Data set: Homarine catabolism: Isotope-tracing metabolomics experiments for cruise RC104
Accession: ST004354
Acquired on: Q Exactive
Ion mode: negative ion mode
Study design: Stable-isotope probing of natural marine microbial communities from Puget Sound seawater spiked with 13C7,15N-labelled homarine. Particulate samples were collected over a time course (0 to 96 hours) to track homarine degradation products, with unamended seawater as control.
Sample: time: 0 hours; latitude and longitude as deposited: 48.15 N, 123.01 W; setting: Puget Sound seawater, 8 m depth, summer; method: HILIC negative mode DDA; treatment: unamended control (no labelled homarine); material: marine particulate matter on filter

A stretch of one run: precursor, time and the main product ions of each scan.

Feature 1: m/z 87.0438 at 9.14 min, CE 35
87.0438;100  84.9446;5  75.8750;5  75.8782;5

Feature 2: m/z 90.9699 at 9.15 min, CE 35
90.9701;100  74.9895;22  50.0024;19  64.0180;4  59.9660;3  65.0133;2  75.9610;2  88.0879;1  76.9368;1  61.9673;1

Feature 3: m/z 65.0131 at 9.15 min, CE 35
65.0133;100  64.0054;2  64.9690;1

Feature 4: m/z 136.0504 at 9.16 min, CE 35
78.9176;100  136.0505;22  118.0399;12  96.0316;10  109.0395;9  65.0132;8  67.0288;7  66.8825;7  65.9972;6  60.0596;6  76.0363;6  88.0612;5  63.0677;5  76.0428;5

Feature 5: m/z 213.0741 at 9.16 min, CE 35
213.0779;100  64.9690;21  149.1154;11  63.9612;10  147.0998;8  142.0041;5  141.0004;4  93.0527;4  92.0493;3  136.0427;3  157.0152;3  156.0115;2  137.0461;2  65.9684;1  148.1122;1  66.9648;1

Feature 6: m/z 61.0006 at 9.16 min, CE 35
60.9919;100

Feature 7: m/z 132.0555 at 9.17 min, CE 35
91.0289;100  132.0556;80  67.0289;64  105.0446;28  81.0445;22  65.0132;14  64.0180;7  74.9926;6  77.0132;5  50.0024;5  90.0166;4

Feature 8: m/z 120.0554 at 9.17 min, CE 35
120.0555;100  80.9156;12  61.9871;5  79.0287;5  65.0132;3  75.9165;2  59.9162;2  64.0257;2  51.0306;1

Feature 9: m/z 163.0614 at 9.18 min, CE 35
80.9156;100  121.0509;43  78.9177;36  61.9871;18  163.0615;13  82.0399;12  136.0506;9  120.0555;6  65.0133;5  56.9945;5

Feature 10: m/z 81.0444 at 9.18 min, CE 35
80.9156;100

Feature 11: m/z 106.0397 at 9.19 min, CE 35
106.0398;100  65.0133;15  64.0180;11  59.9953;4  91.0886;1  70.0340;1  70.0702;1

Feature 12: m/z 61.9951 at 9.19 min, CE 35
61.9871;100  61.9951;20

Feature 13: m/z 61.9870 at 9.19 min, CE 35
61.9871;100  61.9951;19

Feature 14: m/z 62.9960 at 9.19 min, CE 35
62.9961;100

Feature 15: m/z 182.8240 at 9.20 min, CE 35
182.8242;100  80.9156;58  78.9176;58

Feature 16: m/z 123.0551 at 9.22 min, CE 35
123.0552;100  81.0445;99  82.0285;34  58.0286;16  65.0133;11  96.0440;9  64.0180;9  108.0317;8  76.0034;6

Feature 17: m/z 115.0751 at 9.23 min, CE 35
115.0752;100  74.9925;19  71.0489;15  71.0127;9  73.0395;8  108.0528;4

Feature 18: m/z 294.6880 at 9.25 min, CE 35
294.6884;100  78.9176;40  80.9156;20

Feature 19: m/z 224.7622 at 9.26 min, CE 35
224.7624;100  80.9156;8  78.9176;3

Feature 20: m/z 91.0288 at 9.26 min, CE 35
91.0289;100  50.0024;21  74.9895;18  64.0180;4  75.9609;2  65.0133;2  59.9660;2  64.0054;1

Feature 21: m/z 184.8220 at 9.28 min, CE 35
80.9156;100  184.8221;92

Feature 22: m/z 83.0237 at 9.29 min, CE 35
83.0238;100  66.9580;2  65.0133;1

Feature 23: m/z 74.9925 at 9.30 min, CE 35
74.9925;100  59.9660;1

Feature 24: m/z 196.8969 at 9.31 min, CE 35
80.9156;100  78.9176;41  196.8971;16  74.9926;5

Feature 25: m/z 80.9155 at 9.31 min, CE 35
80.9156;100

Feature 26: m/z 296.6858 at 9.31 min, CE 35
296.6864;100  80.9156;38  78.9176;25

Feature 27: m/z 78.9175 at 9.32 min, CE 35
78.9176;100

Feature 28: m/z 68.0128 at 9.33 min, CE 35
68.0129;100  50.0024;37  65.9972;3

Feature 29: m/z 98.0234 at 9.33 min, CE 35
98.0234;100  95.9787;5  54.0509;4

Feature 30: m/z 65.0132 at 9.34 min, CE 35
65.0132;100  64.0054;2  64.9691;1  63.9611;1

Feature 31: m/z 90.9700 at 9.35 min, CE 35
90.9701;100  50.0024;25  74.9895;18  64.0181;5  75.9609;3  59.9661;3  65.0132;2

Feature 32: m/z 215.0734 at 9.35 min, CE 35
215.0735;100  66.9648;23  149.1154;13  65.9570;10  147.0998;8  143.9997;5  144.0079;5  148.9610;5  93.0526;4  92.0492;3  142.9963;3  138.0386;3  78.9177;2  132.9832;2  159.0108;2  158.0073;1  80.9155;1  139.0418;1  171.0188;1  174.9405;1

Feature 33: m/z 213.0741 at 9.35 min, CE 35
213.0779;100  64.9690;21  149.1155;11  63.9612;9  147.0998;7  142.0041;5  141.0005;3  93.0527;3  92.0493;3  136.0428;3  157.0153;2  137.0463;2  156.0116;2  148.1122;2  65.9684;1  146.0965;1

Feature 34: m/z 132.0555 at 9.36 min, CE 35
91.0289;100  132.0556;85  67.0289;71  105.0446;35  65.0133;22  81.0445;19  77.0131;7  93.0000;6  64.0180;5  74.9925;5

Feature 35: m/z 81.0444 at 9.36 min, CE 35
80.9156;100

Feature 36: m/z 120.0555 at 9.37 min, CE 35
120.0555;100  80.9155;9  61.9872;4  79.0290;4  65.0133;3  75.9560;2  102.1302;1  75.9127;1  109.9702;1  82.0437;1

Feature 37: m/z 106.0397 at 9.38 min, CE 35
106.0398;100  65.0132;14  64.0180;11  59.9953;4

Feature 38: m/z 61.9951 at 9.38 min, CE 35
61.9871;100  61.9951;19

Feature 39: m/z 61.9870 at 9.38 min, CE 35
61.9871;100  61.9951;19

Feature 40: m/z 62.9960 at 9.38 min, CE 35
62.9961;100  60.9919;1

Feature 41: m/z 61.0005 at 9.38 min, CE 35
60.9919;100

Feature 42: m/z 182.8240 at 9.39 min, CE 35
182.8241;100  80.9155;59  78.9176;59

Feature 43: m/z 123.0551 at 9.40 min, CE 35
81.0445;100  123.0552;80  82.0286;27  58.0287;20  65.0133;12  95.0127;8  82.0398;7  56.9945;7  96.0443;6  64.0179;6  107.0891;5  90.9513;5  63.9458;4  64.0621;4  64.9939;4

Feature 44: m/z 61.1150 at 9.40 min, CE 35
60.9918;100

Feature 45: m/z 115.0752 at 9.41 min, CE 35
115.0752;100  74.9925;23  73.0394;20  71.0490;13  71.0126;12  96.9611;7  88.0089;7  80.0624;6  52.0052;6  102.0609;5  86.9878;5  50.9316;5

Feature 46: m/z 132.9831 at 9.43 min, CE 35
132.9832;100  93.0000;11  74.9925;8  65.0133;8  106.0398;7  91.0289;7  67.0289;3  82.0398;2  92.0322;2  74.9898;2  105.0445;1  106.0478;1  68.0322;1  84.0090;1  86.0642;1  62.0504;1

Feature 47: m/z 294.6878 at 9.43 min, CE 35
294.6883;100  78.9176;39  80.9155;21

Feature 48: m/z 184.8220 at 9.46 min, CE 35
80.9156;100  184.8223;91

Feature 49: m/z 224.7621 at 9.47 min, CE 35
224.7623;100  80.9155;8  78.9176;3

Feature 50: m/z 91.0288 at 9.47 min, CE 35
91.0289;100  50.0024;27  74.9895;20  64.0180;5  59.9661;4  65.0132;2  75.9610;2

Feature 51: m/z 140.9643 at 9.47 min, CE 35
74.9925;100  78.9176;18  80.9156;5  63.9612;4

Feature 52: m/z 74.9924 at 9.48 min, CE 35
74.9926;100  59.9660;1

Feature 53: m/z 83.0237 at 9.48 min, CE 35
83.0238;100  66.9580;2  65.0133;1

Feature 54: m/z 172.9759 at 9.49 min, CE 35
132.9832;100  172.9759;82  74.9925;50  154.9463;40  132.0555;24  65.0132;15  91.0289;14  90.9701;13  146.0347;11  119.0239;9  106.0398;9  146.0713;9  105.0446;8  81.0445;7  154.9588;7  131.0352;6  130.0399;6  65.9972;5  67.0288;4

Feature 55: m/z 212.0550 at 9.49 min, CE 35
64.9690;100  148.1122;61  63.9612;46  141.0005;39  146.0965;35  92.0493;28  136.0427;22  156.0115;19  134.0269;4

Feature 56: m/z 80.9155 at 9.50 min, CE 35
80.9155;100

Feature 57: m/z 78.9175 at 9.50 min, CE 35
78.9176;100

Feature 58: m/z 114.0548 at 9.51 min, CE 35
114.0548;100  72.0079;6  76.0629;2  66.0337;2  75.9407;1

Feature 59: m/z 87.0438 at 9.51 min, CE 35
87.0438;100  84.0035;4  54.9252;4  53.0757;4

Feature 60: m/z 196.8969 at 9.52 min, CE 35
80.9156;100  78.9176;40  196.8971;13  74.9925;5

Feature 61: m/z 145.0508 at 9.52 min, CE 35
118.0398;100  145.0508;39  77.0131;9  65.0132;9  64.0179;7  75.8720;6  120.9621;5  75.9302;5

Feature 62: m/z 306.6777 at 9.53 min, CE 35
306.6778;100  80.9156;66  78.9176;35  202.8201;3

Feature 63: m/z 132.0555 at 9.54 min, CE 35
91.0289;100  132.0556;88  67.0289;54  105.0446;25  81.0445;15  65.0133;12  74.9925;7  93.0001;6  64.0180;5  50.0024;5
